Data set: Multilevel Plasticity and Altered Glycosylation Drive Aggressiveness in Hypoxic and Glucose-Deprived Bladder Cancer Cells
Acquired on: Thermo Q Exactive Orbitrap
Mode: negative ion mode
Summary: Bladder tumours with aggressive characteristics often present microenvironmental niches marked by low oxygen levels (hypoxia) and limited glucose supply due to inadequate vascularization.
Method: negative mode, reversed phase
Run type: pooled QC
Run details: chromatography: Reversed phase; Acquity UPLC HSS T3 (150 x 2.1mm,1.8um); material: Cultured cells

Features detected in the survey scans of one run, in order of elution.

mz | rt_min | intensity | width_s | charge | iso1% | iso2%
378.986 | 10.86 | 4.9e4 | 57 | - | - | -
206.989 | 10.86 | 4.6e4 | 12 | - | - | -
161.884 | 10.86 | 4.2e4 | 69 | - | - | -
118.010 | 10.86 | 3.9e4 | 18 | - | - | -
79.956 | 10.88 | 1.3e5 | 8 | - | - | -
449.145 | 10.88 | 1.1e5 | 9 | - | - | -
112.979 | 10.88 | 1.1e5 | 20 | - | - | -
366.101 | 10.88 | 1.1e5 | 9 | - | - | -
95.951 | 10.88 | 9.2e4 | 7 | - | - | -
221.801 | 10.88 | 5.7e4 | 56 | - | - | -
371.877 | 10.88 | 4.6e4 | 5 | - | - | -
160.996 | 10.88 | 3.0e4 | 12 | - | - | -
243.900 | 10.90 | 2.3e5 | 50 | - | - | -
242.177 | 10.90 | 2.1e5 | 7 | - | - | -
175.981 | 10.90 | 4.0e4 | 9 | - | - | -
265.172 | 10.92 | 5.6e5 | 16 | 1 | 12 | -
163.908 | 10.92 | 2.4e5 | 75 | - | - | -
246.988 | 10.92 | 1.4e5 | 79 | - | - | -
125.899 | 10.92 | 1.4e5 | 8 | - | - | -
122.035 | 10.92 | 4.5e4 | 32 | - | - | -
167.903 | 10.92 | 4.0e4 | 24 | - | - | -
245.895 | 10.94 | 8.6e4 | 34 | - | - | -
116.933 | 10.94 | 8.0e4 | 33 | - | - | -
195.033 | 10.94 | 5.7e4 | 60 | - | - | -
247.989 | 10.94 | 5.2e4 | 40 | - | - | -
141.917 | 10.94 | 4.6e4 | 20 | - | - | -
180.016 | 10.94 | 4.1e4 | 22 | - | - | -
241.820 | 10.94 | 3.4e4 | 9 | - | - | -
134.035 | 10.97 | 5.1e4 | 132 | - | - | -
357.979 | 10.97 | 4.0e4 | 28 | - | - | -
196.853 | 10.99 | 1.0e5 | 64 | - | - | -
98.615 | 10.99 | 9.2e4 | 10 | - | - | -
161.058 | 10.99 | 5.8e4 | 105 | - | - | -
98.613 | 10.99 | 5.6e4 | 9 | - | - | -
167.038 | 10.99 | 4.8e4 | 16 | - | - | -
768.522 | 10.99 | 4.6e4 | 17 | - | - | -
185.058 | 10.99 | 4.6e4 | 46 | - | - | -
373.098 | 10.99 | 4.4e4 | 13 | - | - | -
197.012 | 10.99 | 4.4e4 | 47 | - | - | -
137.994 | 10.99 | 4.3e4 | 17 | - | - | -
144.964 | 10.99 | 3.5e4 | 26 | - | - | -
162.913 | 11.01 | 3.1e5 | 50 | - | - | -
235.989 | 11.01 | 2.9e5 | 43 | - | - | -
301.239 | 11.01 | 1.5e5 | 6 | - | - | -
340.212 | 11.01 | 1.0e5 | 5 | - | - | -
163.911 | 11.01 | 9.5e4 | 34 | - | - | -
146.058 | 11.01 | 6.6e4 | 13 | - | - | -
262.010 | 11.01 | 6.6e4 | 94 | - | - | -
199.014 | 11.01 | 6.0e4 | 190 | - | - | -
239.822 | 11.01 | 4.2e4 | 25 | - | - | -
182.974 | 11.01 | 4.2e4 | 23 | - | - | -
199.049 | 11.01 | 3.4e4 | 10 | - | - | -
125.899 | 11.03 | 1.6e5 | 6 | - | - | -
128.996 | 11.03 | 7.5e4 | 9 | - | - | -
308.159 | 11.03 | 6.1e4 | 37 | - | - | -
118.932 | 11.03 | 5.9e4 | 90 | - | - | -
188.032 | 11.03 | 3.7e4 | 8 | - | - | -
237.044 | 11.03 | 3.6e4 | 13 | - | - | -
157.954 | 11.03 | 3.5e4 | 10 | - | - | -
93.020 | 11.05 | 4.2e4 | 71 | - | - | -
248.956 | 11.05 | 4.1e4 | 13 | - | - | -
112.991 | 11.07 | 2.4e5 | 21 | - | - | -
146.974 | 11.07 | 9.2e4 | 18 | - | - | -
118.011 | 11.07 | 7.8e4 | 17 | - | - | -
125.935 | 11.07 | 6.6e4 | 29 | - | - | -
160.973 | 11.07 | 5.6e4 | 48 | - | - | -
101.933 | 11.07 | 5.0e4 | 10 | - | - | -
191.989 | 11.10 | 1.9e5 | 304 | - | - | -
112.952 | 11.10 | 7.2e4 | 68 | - | - | -
574.959 | 11.10 | 5.5e4 | 8 | - | - | -
116.923 | 11.10 | 4.7e4 | 17 | - | - | -
175.981 | 11.10 | 4.2e4 | 5 | - | - | -
203.846 | 11.10 | 4.0e4 | 8 | - | - | -
136.898 | 11.14 | 1.3e5 | 23 | - | - | -
112.988 | 11.14 | 1.3e5 | 55 | - | - | -
598.519 | 11.14 | 1.2e5 | 22 | 1 | 39 | -
165.935 | 11.14 | 6.4e4 | 44 | - | - | -
201.906 | 11.14 | 5.7e4 | 26 | - | - | -
164.986 | 11.14 | 5.6e4 | 56 | - | - | -
119.001 | 11.14 | 3.7e4 | 10 | - | - | -
869.567 | 11.14 | 3.5e4 | 20 | - | - | -
167.931 | 11.16 | 4.6e5 | 59 | - | - | -
134.885 | 11.16 | 2.5e5 | 27 | - | - | -
162.939 | 11.16 | 2.4e5 | 76 | - | - | -
138.889 | 11.16 | 1.5e5 | 85 | - | - | -
134.899 | 11.16 | 1.3e5 | 27 | - | - | -
136.882 | 11.16 | 8.3e4 | 33 | - | - | -
203.818 | 11.16 | 5.5e4 | 67 | - | - | -
117.924 | 11.16 | 4.2e4 | 14 | - | - | -
317.226 | 11.18 | 2.2e5 | 5 | - | - | -
327.255 | 11.18 | 2.1e5 | 5 | - | - | -
299.260 | 11.18 | 1.8e5 | 12 | 1 | 20 | -
129.991 | 11.18 | 1.5e5 | 59 | - | - | -
125.899 | 11.18 | 1.4e5 | 9 | - | - | -
151.006 | 11.18 | 7.5e4 | 59 | - | - | -
159.978 | 11.18 | 6.9e4 | 52 | - | - | -
146.971 | 11.18 | 6.5e4 | 47 | - | - | -
202.952 | 11.18 | 5.9e4 | 70 | - | - | -
110.007 | 11.18 | 5.8e4 | 27 | - | - | -
362.256 | 11.18 | 5.3e4 | 6 | - | - | -
138.970 | 11.18 | 4.9e4 | 17 | - | - | -
222.792 | 11.18 | 4.5e4 | 50 | - | - | -
239.823 | 11.18 | 4.4e4 | 10 | - | - | -
122.035 | 11.18 | 4.1e4 | 14 | - | - | -
146.974 | 11.20 | 1.1e5 | 8 | - | - | -
248.995 | 11.20 | 1.0e5 | 21 | - | - | -
114.989 | 11.20 | 7.7e4 | 107 | - | - | -
112.954 | 11.20 | 7.4e4 | 48 | - | - | -
113.017 | 11.20 | 7.3e4 | 68 | - | - | -
167.001 | 11.20 | 7.2e4 | 51 | - | - | -
152.002 | 11.20 | 7.0e4 | 73 | - | - | -
134.936 | 11.20 | 6.9e4 | 45 | - | - | -
216.854 | 11.20 | 6.7e4 | 37 | - | - | -
182.997 | 11.20 | 4.3e4 | 21 | - | - | -
115.944 | 11.23 | 4.5e4 | 9 | - | - | -
228.001 | 11.23 | 3.9e4 | 7 | - | - | -
162.902 | 11.25 | 5.5e4 | 51 | - | - | -
225.008 | 11.25 | 4.4e4 | 13 | - | - | -
153.022 | 11.25 | 3.9e4 | 10 | - | - | -
125.899 | 11.27 | 1.7e5 | 9 | - | - | -
84.950 | 11.29 | 3.4e5 | 59 | - | - | -
393.279 | 11.29 | 2.6e5 | 4 | - | - | -
110.975 | 11.29 | 8.8e4 | 61 | - | - | -
146.029 | 11.29 | 6.8e4 | 13 | - | - | -
110.006 | 11.29 | 6.7e4 | 13 | - | - | -
78.918 | 11.29 | 6.0e4 | 57 | - | - | -
160.868 | 11.29 | 4.4e4 | 10 | - | - | -
251.060 | 11.29 | 4.2e4 | 20 | - | - | -
118.008 | 11.31 | 1.9e5 | 16 | - | - | -
121.015 | 11.31 | 8.2e4 | 248 | - | - | -
141.928 | 11.31 | 7.4e4 | 33 | - | - | -
117.996 | 11.31 | 6.9e4 | 22 | - | - | -
80.964 | 11.31 | 6.8e4 | 50 | - | - | -
245.964 | 11.31 | 4.6e4 | 5 | - | - | -
84.990 | 11.34 | 2.1e5 | 72 | - | - | -
169.928 | 11.34 | 1.6e5 | 58 | - | - | -
141.913 | 11.34 | 1.5e5 | 18 | - | - | -
132.031 | 11.34 | 1.4e5 | 335 | - | - | -
146.955 | 11.34 | 1.3e5 | 29 | - | - | -
125.920 | 11.34 | 1.2e5 | 21 | - | - | -
136.991 | 11.34 | 9.3e4 | 69 | - | - | -
134.899 | 11.34 | 8.9e4 | 21 | - | - | -
218.986 | 11.34 | 5.4e4 | 42 | - | - | -
185.033 | 11.34 | 4.7e4 | 40 | - | - | -
833.569 | 11.34 | 4.1e4 | 41 | - | - | -
167.903 | 11.34 | 3.7e4 | 13 | - | - | -
147.031 | 11.36 | 1.3e5 | 303 | - | - | -
738.543 | 11.36 | 6.9e4 | 43 | - | - | -
279.165 | 11.36 | 6.5e4 | 7 | - | - | -
115.913 | 11.36 | 5.5e4 | 34 | - | - | -
93.999 | 11.36 | 4.9e4 | 20 | - | - | -
150.030 | 11.36 | 4.4e4 | 27 | - | - | -
275.170 | 11.38 | 5.8e5 | 9 | 1 | 15 | -
307.265 | 11.38 | 2.6e5 | 9 | - | - | -
134.902 | 11.38 | 2.3e5 | 7 | - | - | -
125.935 | 11.38 | 1.3e5 | 12 | - | - | -
321.175 | 11.38 | 7.1e4 | 8 | - | - | -
180.981 | 11.38 | 5.9e4 | 37 | - | - | -
188.032 | 11.38 | 4.9e4 | 38 | - | - | -
175.037 | 11.38 | 4.8e4 | 16 | - | - | -
308.160 | 11.38 | 4.5e4 | 9 | - | - | -
150.001 | 11.38 | 4.5e4 | 9 | - | - | -
134.047 | 11.38 | 4.0e4 | 13 | - | - | -
112.979 | 11.40 | 2.4e5 | 9 | - | - | -
122.975 | 11.40 | 1.6e5 | 77 | - | - | -
134.888 | 11.40 | 1.5e5 | 29 | - | - | -
141.916 | 11.40 | 1.4e5 | 10 | - | - | -
248.955 | 11.40 | 1.2e5 | 8 | - | - | -
112.981 | 11.40 | 1.2e5 | 33 | - | - | -
134.889 | 11.40 | 9.4e4 | 22 | - | - | -
116.935 | 11.40 | 8.6e4 | 20 | - | - | -
348.945 | 11.40 | 4.7e4 | 17 | - | - | -
252.995 | 11.40 | 4.1e4 | 10 | - | - | -
352.189 | 11.40 | 4.0e4 | 16 | - | - | -
112.992 | 11.42 | 3.5e5 | 14 | - | - | -
118.022 | 11.42 | 2.5e5 | 16 | - | - | -
141.932 | 11.42 | 2.1e5 | 8 | - | - | -
165.906 | 11.42 | 1.4e5 | 77 | - | - | -
125.923 | 11.42 | 9.1e4 | 34 | - | - | -
146.960 | 11.42 | 6.4e4 | 40 | - | - | -
158.870 | 11.42 | 6.1e4 | 66 | - | - | -
212.979 | 11.42 | 5.9e4 | 54 | - | - | -
115.927 | 11.42 | 5.5e4 | 31 | - | - | -
294.983 | 11.42 | 5.3e4 | 26 | - | - | -
96.008 | 11.42 | 4.6e4 | 17 | - | - | -
113.988 | 11.44 | 3.6e5 | 100 | - | - | -
297.986 | 11.44 | 6.3e4 | 68 | - | - | -
183.004 | 11.44 | 4.8e4 | 54 | - | - | -
178.977 | 11.47 | 7.4e4 | 71 | - | - | -
207.988 | 11.47 | 6.2e4 | 63 | - | - | -
847.585 | 11.49 | 2.9e5 | 60 | - | - | -
807.553 | 11.49 | 8.7e4 | 59 | 1 | 62 | -
248.987 | 11.49 | 8.0e4 | 18 | - | - | -
112.981 | 11.49 | 7.7e4 | 20 | - | - | -
168.981 | 11.49 | 5.3e4 | 29 | - | - | -
248.963 | 11.51 | 1.2e5 | 16 | - | - | -
766.517 | 11.51 | 7.9e4 | 60 | - | - | -
119.975 | 11.51 | 4.6e4 | 17 | - | - | -
226.998 | 11.53 | 5.2e5 | 61 | - | - | -
1034.680 | 11.53 | 3.4e5 | 7 | 1 | 56 | -
146.057 | 11.53 | 1.4e5 | 26 | - | - | -
765.562 | 11.53 | 1.2e5 | 52 | - | - | -
767.522 | 11.53 | 1.1e5 | 65 | - | - | -
849.597 | 11.53 | 8.8e4 | 42 | - | - | -
827.559 | 11.53 | 7.9e4 | 57 | - | - | -
194.989 | 11.53 | 7.0e4 | 73 | - | - | -
95.916 | 11.53 | 5.1e4 | 38 | - | - | -
120.019 | 11.53 | 4.7e4 | 9 | - | - | -
279.164 | 11.55 | 2.4e5 | 14 | - | - | -
114.925 | 11.55 | 1.1e5 | 47 | - | - | -
107.955 | 11.55 | 9.9e4 | 57 | - | - | -
150.998 | 11.55 | 8.6e4 | 67 | - | - | -
161.021 | 11.55 | 8.3e4 | 48 | - | - | -
163.026 | 11.55 | 7.8e4 | 64 | - | - | -
156.989 | 11.55 | 7.5e4 | 60 | - | - | -
101.982 | 11.55 | 7.4e4 | 44 | - | - | -
794.548 | 11.57 | 2.6e5 | 63 | 1 | 61 | 38
124.954 | 11.57 | 2.1e5 | 54 | - | - | -
98.948 | 11.57 | 1.7e5 | 50 | - | - | -
184.037 | 11.57 | 1.6e5 | 72 | - | - | -
155.001 | 11.57 | 1.3e5 | 46 | - | - | -
160.015 | 11.57 | 1.0e5 | 34 | - | - | -
188.021 | 11.57 | 9.9e4 | 37 | - | - | -
146.035 | 11.57 | 8.1e4 | 42 | - | - | -
128.996 | 11.57 | 8.0e4 | 18 | - | - | -
127.932 | 11.57 | 7.9e4 | 27 | - | - | -
154.984 | 11.57 | 7.2e4 | 41 | - | - | -
145.051 | 11.57 | 7.1e4 | 92 | - | - | -
217.849 | 11.57 | 6.2e4 | 14 | - | - | -
94.015 | 11.57 | 6.0e4 | 40 | - | - | -
237.081 | 11.57 | 5.8e4 | 61 | - | - | -
153.022 | 11.57 | 4.6e4 | 12 | - | - | -
323.170 | 11.57 | 4.2e4 | 10 | - | - | -
123.019 | 11.60 | 3.7e5 | 46 | - | - | -
160.002 | 11.60 | 3.7e5 | 31 | - | - | -
126.904 | 11.60 | 3.6e5 | 39 | - | - | -
85.998 | 11.60 | 3.1e5 | 38 | - | - | -
793.538 | 11.60 | 3.1e5 | 60 | - | - | -
819.554 | 11.60 | 2.6e5 | 57 | 1 | 66 | -
211.988 | 11.60 | 2.5e5 | 27 | - | - | -
176.021 | 11.60 | 2.4e5 | 40 | - | - | -
160.026 | 11.60 | 2.3e5 | 280 | - | - | -
125.899 | 11.60 | 1.7e5 | 12 | - | - | -
223.985 | 11.60 | 1.6e5 | 43 | - | - | -
131.990 | 11.60 | 1.6e5 | 48 | - | - | -
848.588 | 11.60 | 1.5e5 | 52 | - | - | -
206.989 | 11.60 | 1.5e5 | 23 | - | - | -
197.921 | 11.60 | 1.3e5 | 14 | - | - | -
248.986 | 11.60 | 1.3e5 | 14 | - | - | -
141.917 | 11.60 | 1.2e5 | 20 | - | - | -
118.010 | 11.60 | 1.1e5 | 33 | - | - | -
151.014 | 11.60 | 1.0e5 | 48 | - | - | -
177.016 | 11.60 | 9.3e4 | 46 | - | - | -
176.010 | 11.60 | 9.0e4 | 39 | - | - | -
100.945 | 11.60 | 8.6e4 | 48 | - | - | -
135.019 | 11.60 | 8.2e4 | 39 | - | - | -
173.010 | 11.60 | 7.7e4 | 17 | - | - | -
102.923 | 11.60 | 7.0e4 | 37 | - | - | -
191.021 | 11.60 | 6.8e4 | 308 | - | - | -
202.037 | 11.60 | 6.8e4 | 42 | - | - | -
117.981 | 11.60 | 6.6e4 | 35 | - | - | -
305.071 | 11.60 | 6.1e4 | 33 | - | - | -
155.924 | 11.60 | 6.0e4 | 26 | - | - | -
203.021 | 11.60 | 6.0e4 | 17 | - | - | -
239.823 | 11.60 | 5.5e4 | 17 | - | - | -
248.870 | 11.60 | 5.5e4 | 10 | - | - | -
171.900 | 11.60 | 5.4e4 | 30 | - | - | -
102.009 | 11.60 | 5.1e4 | 13 | - | - | -
199.026 | 11.60 | 4.9e4 | 13 | - | - | -
853.573 | 11.60 | 4.7e4 | 7 | - | - | -
105.919 | 11.62 | 5.6e5 | 43 | - | - | -
117.020 | 11.62 | 5.1e5 | 84 | 1 | 11 | 11
161.010 | 11.62 | 1.9e5 | 48 | - | - | -
346.873 | 11.62 | 1.8e5 | 69 | - | - | -
168.989 | 11.62 | 1.5e5 | 68 | - | - | -
158.959 | 11.62 | 1.4e5 | 142 | - | - | -
133.015 | 11.62 | 1.3e5 | 54 | - | - | -
107.035 | 11.62 | 1.3e5 | 47 | - | - | -
213.964 | 11.62 | 1.3e5 | 39 | - | - | -
269.249 | 11.62 | 1.2e5 | 10 | - | - | -
249.971 | 11.62 | 1.2e5 | 33 | - | - | -
248.960 | 11.62 | 1.2e5 | 25 | - | - | -
186.914 | 11.62 | 1.1e5 | 34 | - | - | -
244.986 | 11.62 | 1.0e5 | 71 | - | - | -
118.019 | 11.62 | 1.0e5 | 44 | - | - | -
175.026 | 11.62 | 8.8e4 | 51 | - | - | -
867.554 | 11.62 | 7.8e4 | 41 | 1 | 66 | -
188.935 | 11.62 | 7.5e4 | 118 | - | - | -
112.972 | 11.62 | 6.6e4 | 31 | - | - | -
163.003 | 11.62 | 5.9e4 | 33 | - | - | -
211.026 | 11.62 | 5.7e4 | 14 | - | - | -
291.786 | 11.62 | 5.5e4 | 12 | - | - | -
226.825 | 11.62 | 4.3e4 | 17 | - | - | -
149.976 | 11.64 | 4.8e5 | 17 | - | - | -
112.998 | 11.64 | 4.7e5 | 52 | - | - | -
133.999 | 11.64 | 4.2e5 | 33 | - | - | -
162.982 | 11.64 | 3.0e5 | 83 | - | - | -
141.020 | 11.64 | 2.7e5 | 18 | - | - | -
200.021 | 11.64 | 2.7e5 | 31 | - | - | -
118.992 | 11.64 | 2.0e5 | 76 | - | - | -
191.892 | 11.64 | 1.8e5 | 34 | - | - | -
158.918 | 11.64 | 1.5e5 | 38 | - | - | -
348.870 | 11.64 | 1.4e5 | 71 | - | - | -
183.042 | 11.64 | 1.4e5 | 21 | - | - | -
186.982 | 11.64 | 1.3e5 | 26 | - | - | -
107.919 | 11.64 | 1.2e5 | 39 | - | - | -
180.989 | 11.64 | 1.1e5 | 59 | - | - | -
115.944 | 11.64 | 1.0e5 | 21 | - | - | -
276.995 | 11.64 | 1.0e5 | 38 | - | - | -
212.033 | 11.64 | 9.8e4 | 46 | - | - | -
197.008 | 11.64 | 9.7e4 | 18 | - | - | -
119.001 | 11.64 | 9.5e4 | 27 | - | - | -
184.015 | 11.64 | 7.9e4 | 18 | - | - | -
137.994 | 11.64 | 7.5e4 | 35 | - | - | -
172.026 | 11.64 | 6.4e4 | 68 | - | - | -
236.980 | 11.66 | 5.6e5 | 57 | - | - | -
121.003 | 11.66 | 5.3e5 | 34 | - | - | -
190.884 | 11.66 | 4.9e5 | 247 | - | - | -
119.012 | 11.66 | 4.0e5 | 27 | - | - | -
222.856 | 11.66 | 3.6e5 | 27 | - | - | -
100.925 | 11.66 | 3.4e5 | 33 | - | - | -
224.856 | 11.66 | 2.8e5 | 29 | - | - | -
174.982 | 11.66 | 2.8e5 | 25 | - | - | -
132.020 | 11.66 | 2.7e5 | 35 | - | - | -
144.020 | 11.66 | 2.5e5 | 25 | - | - | -
218.906 | 11.66 | 2.5e5 | 14 | - | - | -
369.879 | 11.66 | 2.2e5 | 27 | - | - | -
258.982 | 11.66 | 2.2e5 | 18 | - | - | -
159.031 | 11.66 | 1.9e5 | 42 | - | - | -
274.977 | 11.66 | 1.6e5 | 10 | - | - | -
223.865 | 11.66 | 1.5e5 | 37 | - | - | -
202.977 | 11.66 | 1.5e5 | 21 | - | - | -
183.031 | 11.66 | 1.4e5 | 27 | - | - | -
219.984 | 11.66 | 1.3e5 | 18 | - | - | -
230.987 | 11.66 | 1.3e5 | 13 | - | - | -
197.033 | 11.66 | 1.2e5 | 17 | - | - | -
116.025 | 11.66 | 1.2e5 | 30 | - | - | -
371.877 | 11.66 | 1.2e5 | 29 | - | - | -
158.987 | 11.66 | 1.2e5 | 31 | - | - | -
136.985 | 11.66 | 1.1e5 | 26 | - | - | -
101.923 | 11.66 | 1.1e5 | 33 | - | - | -
160.996 | 11.66 | 1.0e5 | 20 | - | - | -
194.022 | 11.66 | 9.7e4 | 9 | - | - | -
131.023 | 11.66 | 9.2e4 | 47 | - | - | -
97.930 | 11.66 | 8.9e4 | 40 | - | - | -
215.983 | 11.66 | 7.8e4 | 31 | - | - | -
180.016 | 11.66 | 7.4e4 | 50 | - | - | -
233.033 | 11.66 | 7.0e4 | 42 | - | - | -
218.986 | 11.66 | 6.7e4 | 29 | - | - | -
203.846 | 11.66 | 6.4e4 | 44 | - | - | -
131.915 | 11.66 | 6.3e4 | 14 | - | - | -
128.009 | 11.66 | 6.2e4 | 20 | - | - | -
164.980 | 11.66 | 6.1e4 | 17 | - | - | -
373.098 | 11.66 | 6.0e4 | 18 | - | - | -
259.814 | 11.66 | 5.8e4 | 22 | - | - | -
137.983 | 11.66 | 5.7e4 | 17 | - | - | -
293.786 | 11.66 | 4.9e4 | 9 | - | - | -
209.022 | 11.66 | 4.8e4 | 24 | - | - | -
222.006 | 11.66 | 4.8e4 | 10 | - | - | -
136.998 | 11.68 | 5.4e5 | 35 | - | - | -
123.934 | 11.68 | 5.3e5 | 39 | - | - | -
192.883 | 11.68 | 4.2e5 | 246 | - | - | -
209.085 | 11.68 | 3.0e5 | 33 | - | - | -
268.051 | 11.68 | 2.6e5 | 17 | - | - | -
146.057 | 11.68 | 2.6e5 | 8 | - | - | -
170.010 | 11.68 | 2.5e5 | 16 | - | - | -
103.920 | 11.68 | 2.4e5 | 40 | - | - | -
186.017 | 11.68 | 2.4e5 | 13 | - | - | -
123.973 | 11.68 | 2.3e5 | 22 | - | - | -
146.028 | 11.68 | 1.9e5 | 18 | - | - | -
145.962 | 11.68 | 1.9e5 | 26 | - | - | -
291.928 | 11.68 | 1.4e5 | 25 | - | - | -
426.969 | 11.68 | 1.4e5 | 17 | - | - | -
182.874 | 11.68 | 1.2e5 | 43 | - | - | -
336.974 | 11.68 | 1.0e5 | 30 | - | - | -
194.011 | 11.68 | 1.0e5 | 14 | - | - | -
208.984 | 11.68 | 9.8e4 | 24 | - | - | -
110.933 | 11.68 | 9.8e4 | 21 | - | - | -
252.975 | 11.68 | 9.4e4 | 16 | - | - | -
152.009 | 11.68 | 9.2e4 | 43 | - | - | -
255.837 | 11.68 | 8.9e4 | 29 | - | - | -
147.997 | 11.68 | 8.6e4 | 20 | - | - | -
168.020 | 11.68 | 7.8e4 | 21 | - | - | -
251.009 | 11.68 | 7.3e4 | 25 | - | - | -
155.036 | 11.68 | 7.0e4 | 17 | - | - | -
261.814 | 11.68 | 6.8e4 | 20 | - | - | -
281.981 | 11.68 | 6.7e4 | 14 | - | - | -
101.922 | 11.68 | 6.5e4 | 52 | - | - | -
262.829 | 11.68 | 5.9e4 | 26 | - | - | -
171.031 | 11.68 | 5.6e4 | 20 | - | - | -
468.974 | 11.68 | 5.6e4 | 8 | - | - | -
203.033 | 11.68 | 5.4e4 | 9 | - | - | -
268.984 | 11.68 | 5.2e4 | 12 | - | - | -
172.015 | 11.68 | 4.7e4 | 18 | - | - | -
204.067 | 11.68 | 4.3e4 | 14 | - | - | -
251.096 | 11.71 | 4.9e5 | 17 | - | - | -
146.005 | 11.71 | 3.3e5 | 18 | - | - | -
236.097 | 11.71 | 3.0e5 | 20 | - | - | -
196.011 | 11.71 | 2.3e5 | 39 | - | - | -
199.850 | 11.71 | 1.7e5 | 42 | - | - | -
